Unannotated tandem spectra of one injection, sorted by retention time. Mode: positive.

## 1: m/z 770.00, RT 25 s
97.0438; 0.19
97.0625; 0.20
109.0489; 0.26
135.0883; 0.18
147.0583; 0.18
148.0636; 1.00
183.0292; 0.17
186.0827; 0.15
191.0576; 0.24
193.0301; 0.18
195.0593; 0.17
215.0551; 0.22
219.0761; 0.16
227.0974; 0.15
248.0875; 0.17
259.0908; 0.19
259.1250; 0.16
292.0851; 0.18
304.1184; 0.15
331.1636; 0.22
333.1344; 0.22
337.2752; 0.21
339.1425; 0.17
350.1588; 0.15
368.1154; 0.22
388.1646; 0.21
409.0806; 0.18
470.1200; 0.18
512.1305; 0.18
524.1191; 0.18
551.5062; 0.27
569.1804; 0.22
594.2717; 0.16
624.5254; 0.16
721.2131; 0.25
739.1981; 0.20

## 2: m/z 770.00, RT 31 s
83.0275; 0.19
130.0496; 0.35
147.0803; 0.31
148.0598; 1.00
173.0388; 0.17
186.1099; 0.19
193.0819; 0.33
194.0724; 0.21
197.0650; 0.12
202.0756; 0.12
209.0923; 0.23
210.0985; 0.40
227.1065; 0.18
259.1075; 0.24
285.0244; 0.21
285.0528; 0.15
322.1181; 0.31
390.1574; 0.14
409.0218; 0.16
441.1785; 0.13
444.1466; 0.14
495.2600; 0.16
503.1360; 0.12
517.1257; 0.12
552.0173; 0.20
558.0330; 0.23
567.2023; 0.15
612.5961; 0.17
632.0989; 0.13
632.1930; 0.14
638.6425; 0.23
708.2318; 0.23
724.6022; 0.19
738.1200; 0.14
741.2789; 0.13
762.6019; 0.12

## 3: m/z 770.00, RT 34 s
70.0670; 0.21
84.0468; 0.17
101.0742; 0.17
103.0386; 0.16
120.0805; 0.23
130.0513; 1.00
137.0490; 0.17
142.0876; 0.15
147.0387; 0.17
147.0770; 0.92
152.0575; 0.33
159.0757; 0.21
176.1078; 0.25
177.0558; 0.21
195.0764; 0.19
198.0798; 0.19
231.0692; 0.26
246.1126; 0.25
265.1167; 0.15
266.1220; 0.27
274.1013; 0.14
291.0846; 0.55
292.0826; 0.19
294.1058; 0.17
295.1349; 0.33
309.0954; 0.18
317.0692; 0.52
318.0695; 0.26
334.0886; 0.15
342.1980; 0.24
351.1919; 0.14
355.1165; 0.17
474.2322; 0.16
506.2160; 0.17
560.2460; 0.15
697.2668; 0.18

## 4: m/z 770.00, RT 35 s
71.0701; 0.13
95.0818; 0.09
115.0933; 0.10
120.0777; 0.11
130.0520; 0.21
147.0781; 1.00
159.0754; 0.37
166.0599; 0.12
173.0824; 0.15
175.0795; 0.10
176.0985; 0.17
177.0550; 0.16
191.1107; 0.09
212.1398; 0.14
216.0291; 0.12
241.0931; 0.11
248.1138; 0.12
255.0586; 0.10
262.1359; 0.12
276.1410; 0.11
284.0979; 0.11
294.1476; 0.16
295.1301; 0.71
306.1743; 0.10
309.1011; 0.28
310.1220; 0.13
317.0635; 0.84
321.0688; 0.10
328.1417; 0.15
363.1579; 0.11
405.1590; 0.15
458.1741; 0.10
518.2487; 0.12
563.2389; 0.12
644.2759; 0.11
672.1557; 0.09

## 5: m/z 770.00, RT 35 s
115.0935; 0.08
130.0428; 0.08
130.0514; 0.27
141.0743; 0.08
147.0762; 1.00
159.0786; 0.52
174.0823; 0.07
176.1061; 0.35
177.0537; 0.09
191.1024; 0.13
209.1128; 0.10
219.1335; 0.10
228.0514; 0.09
291.0737; 0.09
291.0916; 0.17
293.1475; 0.08
295.1366; 0.12
302.1225; 0.08
307.1213; 0.07
317.0613; 0.09
317.0746; 0.11
319.0786; 0.10
340.1407; 0.08
344.1116; 0.09
352.1686; 0.07
463.2573; 0.07
472.1580; 0.07
472.1820; 0.10
511.1976; 0.08
527.1550; 0.14
569.1859; 0.11
642.3072; 0.08
651.2686; 0.16
652.2625; 0.09
681.2755; 0.10
701.1749; 0.10

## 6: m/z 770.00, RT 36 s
84.0457; 0.17
116.0745; 0.16
120.0681; 0.16
130.0505; 0.48
147.0735; 1.00
148.0807; 0.20
152.0621; 0.29
157.0654; 0.27
159.0825; 0.16
166.0575; 0.16
176.1044; 0.45
207.0971; 0.17
229.1644; 0.17
270.1003; 0.19
271.1658; 0.17
276.1490; 0.38
278.1218; 0.16
317.0526; 0.20
317.0678; 0.16
319.0616; 0.18
322.1261; 0.20
328.1408; 0.16
356.0833; 0.18
364.2211; 0.18
406.2213; 0.27
429.1861; 0.23
438.0896; 0.17
480.1783; 0.19
527.1740; 0.45
543.1324; 0.57
545.0936; 0.16
556.1858; 0.16
651.2477; 0.17
652.2573; 0.48
688.3030; 0.17
754.3358; 0.18

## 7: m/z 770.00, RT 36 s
56.0025; 0.09
69.0375; 0.06
70.0673; 0.08
72.0842; 0.06
87.0401; 0.06
104.0731; 0.12
116.0715; 1.00
117.0750; 0.13
118.0765; 0.06
130.0481; 0.16
147.0728; 0.22
147.0793; 0.57
148.0805; 0.08
152.0620; 0.10
159.0763; 0.24
176.1017; 0.14
177.0553; 0.06
182.0816; 0.06
191.0974; 0.10
204.1407; 0.08
257.1310; 0.07
258.1191; 0.17
295.1322; 0.16
304.0575; 0.09
339.1030; 0.12
370.1708; 0.06
402.1462; 0.06
483.1503; 0.07
527.1446; 0.16
543.1320; 0.08
573.1861; 0.07
609.1923; 0.06
620.2365; 0.26
651.2645; 0.08
652.2584; 0.15
748.2117; 0.07

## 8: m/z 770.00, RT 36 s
70.0670; 0.05
71.0687; 0.05
85.0302; 0.06
104.0734; 0.14
113.0732; 0.06
114.0595; 0.07
116.0730; 1.00
130.0504; 0.07
136.0556; 0.08
146.0568; 0.08
147.0772; 0.12
150.0742; 0.08
173.0952; 0.05
189.1026; 0.05
205.0700; 0.04
235.0980; 0.05
244.1271; 0.05
249.1546; 0.06
260.1165; 0.05
262.1489; 0.08
330.1187; 0.09
339.1143; 0.07
458.1896; 0.05
562.2333; 0.06
574.1097; 0.05
599.2334; 0.06
620.2379; 0.20
620.2650; 0.05
621.2352; 0.05
621.2556; 0.10
623.2772; 0.07
626.1738; 0.05
651.2410; 0.21
669.2948; 0.07
680.2620; 0.05
683.1786; 0.05

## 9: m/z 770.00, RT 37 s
70.0479; 0.11
104.0706; 0.09
116.0595; 0.13
116.0707; 0.81
117.0746; 0.35
129.0652; 0.10
130.0532; 0.12
132.1022; 0.11
138.0640; 0.13
147.0789; 0.31
176.1050; 0.31
219.1320; 0.18
231.1331; 0.36
258.0988; 0.13
258.1087; 0.13
296.1531; 0.10
310.1557; 0.13
317.0621; 0.14
341.1164; 0.10
412.2094; 0.15
458.1895; 0.14
477.1995; 0.18
496.2681; 0.14
502.9621; 0.13
543.1221; 0.13
572.2543; 0.10
608.2225; 0.09
620.2122; 0.09
620.2488; 1.00
631.2026; 0.15
637.2412; 0.09
645.2405; 0.11
651.2434; 0.09
653.2529; 0.09
671.2504; 0.09
681.2875; 0.11

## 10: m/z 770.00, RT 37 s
70.0637; 0.15
84.0447; 0.03
110.0724; 0.03
111.0762; 0.05
116.0716; 1.00
117.0770; 0.14
137.0491; 0.05
147.0784; 0.13
205.1158; 0.09
215.0726; 0.06
231.1403; 0.08
232.1300; 0.03
232.1426; 0.06
244.0944; 0.05
258.1139; 0.07
310.1464; 0.10
330.1196; 0.03
335.1476; 0.06
349.0737; 0.04
360.1588; 0.03
370.1668; 0.04
405.2339; 0.05
408.1967; 0.07
430.1940; 0.06
446.1800; 0.05
458.1717; 0.04
458.1980; 0.08
496.4734; 0.03
527.1122; 0.04
527.1546; 0.04
573.2388; 0.04
579.2786; 0.05
620.2319; 0.09
620.2504; 0.22
653.2392; 0.05
744.2833; 0.04

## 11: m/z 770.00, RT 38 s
104.0705; 0.07
116.0382; 0.09
116.0709; 1.00
117.0762; 0.18
127.0415; 0.05
130.0763; 0.05
136.0619; 0.10
138.0570; 0.08
147.0431; 0.06
153.0553; 0.07
159.0745; 0.06
180.0928; 0.09
198.0945; 0.07
244.0958; 0.09
244.1353; 0.06
258.2310; 0.11
271.0896; 0.08
279.1658; 0.08
325.1185; 0.07
326.2079; 0.06
342.1278; 0.05
360.1387; 0.09
458.1927; 0.07
475.1603; 0.05
485.2527; 0.06
527.1680; 0.09
609.1960; 0.05
611.2307; 0.06
620.1887; 0.06
620.2380; 0.24
633.8674; 0.07
635.2644; 0.06
637.2467; 0.05
684.2537; 0.10
701.2315; 0.07
749.3294; 0.06

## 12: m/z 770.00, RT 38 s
70.0594; 0.05
70.0671; 0.09
83.0635; 0.07
97.0569; 0.06
98.0804; 0.06
112.0511; 0.11
116.0705; 1.00
117.0586; 0.06
130.0463; 0.08
130.0761; 0.08
132.0639; 0.05
147.0759; 0.08
158.0958; 0.07
159.0775; 0.08
176.0905; 0.06
253.1193; 0.09
288.1312; 0.08
305.1158; 0.09
320.1464; 0.05
331.2087; 0.08
338.1581; 0.05
387.1174; 0.05
441.1577; 0.07
470.1699; 0.08
478.1732; 0.05
489.1747; 0.05
494.1191; 0.09
504.9451; 0.06
509.1737; 0.07
545.1311; 0.07
620.2449; 0.12
621.2565; 0.06
665.3130; 0.09
684.2410; 0.07
739.6985; 0.05

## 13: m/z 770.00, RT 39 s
68.0493; 0.12
112.0351; 0.11
116.0734; 1.00
117.0712; 0.21
138.0559; 0.10
145.0601; 0.12
147.0742; 0.26
151.0701; 0.12
156.0791; 0.11
160.0624; 0.12
162.0786; 0.25
223.0990; 0.10
244.0992; 0.51
258.1175; 0.21
280.9973; 0.17
290.1387; 0.10
295.1174; 0.12
299.0912; 0.12
305.1362; 0.21
409.1765; 0.13
419.1627; 0.11
458.1936; 0.17
472.2205; 0.17
529.2076; 0.16
535.2479; 0.13
543.1509; 0.15
558.2479; 0.13
586.3903; 0.15
605.2805; 0.14
620.2336; 0.14
620.2545; 0.14
622.2997; 0.12
726.2703; 0.15
729.8303; 0.11
759.2764; 0.19
761.3486; 0.11

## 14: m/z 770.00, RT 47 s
110.0648; 0.27
118.0657; 0.16
120.0800; 0.12
145.0281; 0.24
146.0614; 0.15
166.0846; 0.21
177.0529; 0.68
183.1445; 0.14
188.0727; 1.00
193.0473; 0.18
195.0808; 0.12
201.0585; 0.11
205.0862; 0.14
205.1022; 0.22
219.1320; 0.11
229.1621; 0.11
231.0670; 0.57
232.0733; 0.13
261.0792; 0.12
274.1925; 0.13
275.1572; 0.13
291.0866; 0.68
292.1213; 0.12
309.0991; 0.34
317.0670; 0.45
331.1371; 0.13
339.1158; 0.25
381.1401; 0.16
437.2325; 0.11
465.1039; 0.16
471.1279; 0.13
478.1928; 0.17
478.2155; 0.13
523.1465; 0.11
554.1302; 0.13
693.3674; 0.11

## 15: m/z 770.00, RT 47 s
83.0593; 0.13
120.0764; 0.27
136.0625; 0.16
145.0311; 0.24
146.0688; 0.15
148.0732; 0.11
166.0880; 0.64
171.0516; 0.11
177.0540; 1.00
188.0727; 0.54
189.0790; 0.11
205.0996; 0.29
213.1049; 0.11
213.1828; 0.13
215.1385; 0.12
229.1562; 0.14
231.0731; 0.13
246.1487; 0.11
274.1914; 0.16
291.0893; 0.92
307.1639; 0.11
309.0983; 0.74
310.1270; 0.24
316.1124; 0.16
317.0757; 0.15
320.0631; 0.15
339.1003; 0.23
339.1167; 0.25
342.2165; 0.13
361.1408; 0.11
368.3130; 0.14
413.1693; 0.18
465.1186; 0.13
471.1542; 0.19
501.1444; 0.14
602.2435; 0.12

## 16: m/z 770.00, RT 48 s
120.0815; 0.52
146.0615; 0.24
147.0449; 0.18
149.1401; 0.11
159.0934; 0.12
163.1114; 0.17
166.0823; 0.15
177.0569; 0.61
188.0588; 0.16
188.0748; 0.94
189.0797; 0.12
191.1472; 0.10
205.0850; 0.14
205.1006; 0.32
222.0681; 0.12
229.1590; 0.16
231.0723; 0.19
246.1810; 0.11
261.0792; 0.22
291.0893; 1.00
292.0896; 0.37
300.1004; 0.10
302.1497; 0.13
309.0941; 0.27
317.0461; 0.11
317.0679; 0.26
321.0972; 0.17
325.1113; 0.15
337.1150; 0.12
367.0676; 0.14
457.2824; 0.11
471.1669; 0.14
584.2029; 0.10
609.1226; 0.11
617.2471; 0.14
671.2473; 0.11

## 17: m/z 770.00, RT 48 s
110.0685; 0.17
120.0781; 0.54
120.0869; 0.14
132.0788; 0.19
146.0614; 0.14
159.0886; 0.14
166.0890; 0.18
169.0844; 0.13
177.0493; 0.33
177.0594; 0.22
178.0833; 0.13
188.0616; 0.22
188.0725; 1.00
193.0434; 0.12
205.0936; 0.62
224.1000; 0.18
231.0675; 0.30
237.1331; 0.14
289.1306; 0.13
291.0841; 0.76
291.1554; 0.14
292.1005; 0.17
302.1570; 0.19
309.0988; 0.54
317.0670; 0.20
321.0955; 0.13
329.0983; 0.24
330.1273; 0.25
339.1185; 0.16
383.0905; 0.14
480.1874; 0.13
494.1436; 0.14
542.1678; 0.14
561.1765; 0.13
645.2626; 0.17
681.3068; 0.14

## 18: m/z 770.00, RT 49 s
112.0459; 0.13
116.0780; 0.11
118.0664; 0.25
120.0845; 0.28
135.1136; 0.14
145.0318; 0.30
174.1490; 0.10
177.0549; 0.33
181.0439; 0.14
188.0746; 0.34
189.0695; 0.27
201.0603; 0.12
205.0666; 0.11
205.1036; 0.11
213.1303; 0.22
230.1448; 0.13
231.0664; 0.35
261.0714; 0.25
263.1311; 0.11
269.1282; 0.11
271.0926; 0.11
291.0897; 1.00
291.1105; 0.16
292.0908; 0.41
299.0201; 0.14
309.0920; 0.16
314.0974; 0.13
317.0647; 0.42
332.2225; 0.13
338.0479; 0.11
339.1058; 0.26
353.1026; 0.16
492.1603; 0.13
552.2305; 0.13
621.1848; 0.16
678.3478; 0.14

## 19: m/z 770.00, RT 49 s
110.0754; 0.14
120.0859; 0.21
121.0700; 0.11
145.0286; 0.24
146.0610; 0.12
147.0444; 0.19
167.1001; 0.14
174.1375; 0.15
177.0553; 1.00
177.0988; 0.11
189.1312; 0.15
205.0972; 0.56
231.0555; 0.15
231.0679; 0.13
248.0325; 0.12
289.1028; 0.12
291.0830; 0.40
291.0935; 0.26
293.0892; 0.24
308.1483; 0.15
309.1093; 0.16
321.0987; 0.11
339.1061; 0.13
339.1255; 0.20
352.0962; 0.14
367.1707; 0.14
396.2051; 0.13
444.0790; 0.12
493.4086; 0.11
508.6616; 0.15
511.1265; 0.12
528.1880; 0.22
530.2582; 0.13
626.2507; 0.11
679.2221; 0.19
764.2307; 0.24

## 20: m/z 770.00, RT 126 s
157.0610; 0.13
176.8801; 1.00
178.8760; 0.38
187.1425; 0.14
275.1405; 0.09
304.1638; 0.09
387.0249; 0.09
467.4106; 0.13
495.2778; 0.11
524.4707; 0.08
537.5178; 0.14
549.4811; 0.18
568.6169; 0.18
571.2751; 0.12
571.4734; 0.22
577.5269; 0.17
578.5195; 0.21
586.7818; 0.13
594.9263; 0.18
619.5281; 0.09
665.1328; 0.17
666.6453; 0.09
752.6872; 0.16
762.5418; 0.17

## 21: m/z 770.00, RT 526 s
98.0871; 0.13
111.0716; 0.10
121.0274; 0.11
143.1208; 0.10
149.0246; 1.00
161.1351; 0.12
171.1415; 0.10
206.9716; 0.10
228.1555; 0.12
250.1757; 0.15
306.0470; 0.11
333.2437; 0.14
438.1867; 0.10
449.3503; 0.10
467.3293; 0.10
469.3534; 0.11
474.3280; 0.15
503.2379; 0.13
533.2558; 0.20
552.2329; 0.12
558.5936; 0.15
564.2640; 0.10
564.2841; 0.42
566.2653; 0.28
581.2848; 0.13
588.5232; 0.09
593.2601; 0.10
593.2798; 0.09
604.6304; 0.16
625.2729; 0.13
625.4357; 0.10
629.2208; 0.15
630.2496; 0.14
651.4390; 0.12
667.5066; 0.17
732.5335; 0.09

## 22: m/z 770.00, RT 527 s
121.0338; 0.34
122.0370; 0.13
133.0889; 0.14
135.0973; 0.13
139.1180; 0.16
149.0269; 1.00
155.1464; 0.13
163.1057; 0.13
166.0991; 0.19
205.0849; 0.17
269.2256; 0.39
286.1304; 0.13
288.1433; 0.15
297.2493; 0.20
298.2535; 0.22
389.2040; 0.12
424.2565; 0.19
425.3855; 0.14
501.2413; 0.12
513.4384; 0.13
521.4628; 0.17
564.2811; 0.53
565.2705; 0.29
565.3190; 0.20
566.2570; 0.14
566.2734; 0.35
566.3043; 0.15
566.5264; 0.15
567.2737; 0.23
573.4999; 0.16
584.5065; 0.12
638.4707; 0.14
720.3726; 0.12
747.7208; 0.13
751.4419; 0.16
760.4452; 0.15

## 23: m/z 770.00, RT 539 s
133.1000; 0.59
135.1143; 0.31
141.1315; 0.39
145.1022; 0.62
148.1245; 0.35
149.0253; 1.00
189.1673; 0.36
248.0701; 0.36
262.2338; 0.32
269.2196; 0.31
297.2425; 0.44
299.2421; 0.38
313.2754; 0.35
328.2955; 0.74
340.2983; 0.32
377.2014; 0.34
464.1888; 0.32
491.2248; 0.36
503.2500; 0.77
534.2702; 0.40
564.2994; 0.36
565.2406; 0.31
565.2872; 0.40
567.2881; 0.35
576.9307; 0.73
592.2737; 0.34
592.4755; 0.30
597.2167; 0.31
609.4968; 0.31
615.5034; 0.40
619.2252; 0.33
629.2283; 0.82
707.5411; 0.32
716.6000; 0.39
721.5400; 0.48
767.3022; 0.32

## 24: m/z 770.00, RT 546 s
119.0845; 0.20
131.0855; 0.19
135.1136; 0.23
136.1246; 0.18
142.0815; 0.24
145.1009; 0.32
159.1143; 0.18
161.1321; 0.23
175.0753; 0.22
185.0845; 0.26
230.2541; 0.21
231.1711; 0.19
278.2178; 0.20
306.1329; 0.18
313.2636; 0.31
315.1782; 0.21
328.2853; 1.00
328.3188; 0.19
337.2807; 0.24
383.2291; 0.33
408.3770; 0.18
441.3084; 0.22
442.1562; 0.19
497.4292; 0.19
509.3542; 0.19
547.3947; 0.19
563.5267; 0.19
564.2901; 0.29
565.5281; 0.19
577.4792; 0.18
592.2726; 0.43
628.4411; 0.20
629.2340; 0.42
630.2229; 0.21
670.4587; 0.19
736.5206; 0.22

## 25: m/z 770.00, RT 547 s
93.0722; 0.16
94.0580; 0.13
115.0855; 0.15
149.0220; 0.24
171.1377; 0.20
213.1687; 0.18
227.1293; 0.15
241.1206; 0.16
269.2315; 0.15
278.1960; 0.15
283.2855; 0.16
290.2855; 0.18
313.2804; 0.27
328.2870; 1.00
329.3086; 0.20
353.2316; 0.20
372.3371; 0.17
397.3817; 0.16
436.1796; 0.20
467.3882; 0.17
473.2361; 0.14
479.1950; 0.17
483.3520; 0.15
505.2316; 0.22
528.3935; 0.16
545.3612; 0.15
549.4969; 0.16
566.5340; 0.16
567.5256; 0.19
594.2836; 0.14
594.5333; 0.14
595.2542; 0.17
609.2764; 0.14
624.4224; 0.15
659.5180; 0.14
705.5345; 0.14

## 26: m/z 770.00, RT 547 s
97.0971; 0.31
133.1020; 0.51
133.1109; 0.25
149.0255; 0.46
159.1200; 0.84
171.1429; 0.34
188.1084; 0.45
201.1348; 0.24
201.1630; 0.28
231.0828; 0.24
256.2021; 0.23
263.2213; 0.29
310.1544; 0.28
313.2196; 0.34
328.2906; 1.00
329.2816; 0.24
358.2357; 0.24
447.3470; 0.27
459.2229; 0.27
467.2300; 0.29
467.3856; 0.26
496.3419; 0.40
503.2271; 0.45
503.4832; 0.24
534.2444; 0.23
537.2648; 0.41
564.2874; 0.73
565.2866; 0.24
569.2048; 0.25
594.2632; 0.30
595.4797; 0.30
613.4769; 0.31
628.2239; 0.26
629.2249; 0.76
629.3682; 0.24
748.2615; 0.25

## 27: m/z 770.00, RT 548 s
95.0840; 0.39
109.1063; 0.28
119.0836; 0.17
129.0561; 0.19
129.0719; 0.19
131.0865; 0.31
135.0832; 0.18
135.1177; 0.19
145.1014; 0.25
149.0235; 0.30
151.1155; 0.19
161.1406; 0.27
185.1282; 0.19
191.1820; 0.19
278.2269; 0.17
280.0498; 0.17
299.1103; 0.19
328.2893; 1.00
334.1553; 0.17
390.3015; 0.17
519.3089; 0.18
533.2563; 0.45
534.2657; 0.21
538.2628; 0.19
549.2554; 0.23
569.2018; 0.19
573.4889; 0.28
593.2715; 0.41
595.4773; 0.17
608.2341; 0.19
615.5203; 0.17
629.2279; 0.22
675.5380; 0.17
687.3875; 0.25
693.4866; 0.30
734.4932; 0.21

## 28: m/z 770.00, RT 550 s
81.0756; 0.20
95.0855; 0.22
125.1027; 0.35
145.1031; 0.30
149.0267; 1.00
151.0755; 0.36
159.1177; 0.64
161.1339; 0.22
163.1106; 0.23
165.1586; 0.25
219.1853; 0.26
242.2203; 0.24
275.1651; 0.20
275.2131; 0.19
294.2092; 0.19
313.2703; 0.25
317.2546; 0.19
328.2833; 0.38
335.2590; 0.22
370.2884; 0.20
413.2777; 0.28
424.4019; 0.20
533.2548; 0.19
538.2571; 0.23
551.2239; 0.22
565.2451; 0.33
573.4867; 0.19
575.5010; 0.23
581.4280; 0.19
589.3482; 0.20
593.2617; 0.37
597.5023; 0.24
625.2812; 0.20
630.2430; 0.20
637.6231; 0.23
763.5399; 0.28

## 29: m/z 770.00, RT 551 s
97.0778; 0.19
105.0699; 0.19
149.0230; 1.00
159.1203; 0.21
163.1508; 0.33
171.1062; 0.21
171.1409; 0.20
189.0952; 0.19
189.1655; 0.15
200.1457; 0.18
222.1388; 0.15
223.0607; 0.21
225.1353; 0.15
269.1829; 0.17
277.2108; 0.20
295.2381; 0.18
313.2747; 0.33
331.2301; 0.16
335.2578; 0.29
347.2534; 0.16
418.2295; 0.16
438.1829; 0.17
438.3710; 0.18
469.3440; 0.18
497.3866; 0.20
538.2635; 0.17
565.2830; 0.17
566.2606; 0.28
575.5026; 0.28
576.5163; 0.16
580.2774; 0.60
593.2919; 0.18
613.4548; 0.17
625.2679; 0.18
628.2174; 0.20
718.4530; 0.17

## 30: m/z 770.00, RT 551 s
93.0715; 0.39
116.0618; 0.46
119.0867; 0.36
149.0240; 0.81
165.0676; 0.32
216.1201; 0.37
280.0492; 0.47
285.2315; 0.42
296.0387; 0.37
310.3094; 0.34
311.2290; 0.31
313.2737; 0.89
318.2975; 0.33
328.2910; 0.52
337.2834; 0.31
363.2516; 0.37
367.2836; 0.34
382.3633; 0.53
395.3706; 0.48
413.3600; 0.49
439.3379; 0.31
487.2209; 0.31
487.3069; 0.35
520.3486; 0.34
540.3503; 0.32
580.2889; 1.00
582.2837; 0.42
592.2637; 0.36
595.4851; 0.36
599.4158; 0.58
599.4995; 0.32
613.4698; 0.43
665.5771; 0.31
699.4780; 0.35
737.5152; 0.49
762.5782; 0.46

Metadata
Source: Sceletium
Run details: material: leaf; method: UPLC BEH C18, Synapt G2 qToF, ESI positive, MSE; extract: methanol
Project: Sceletium Molecular Networking - All Data
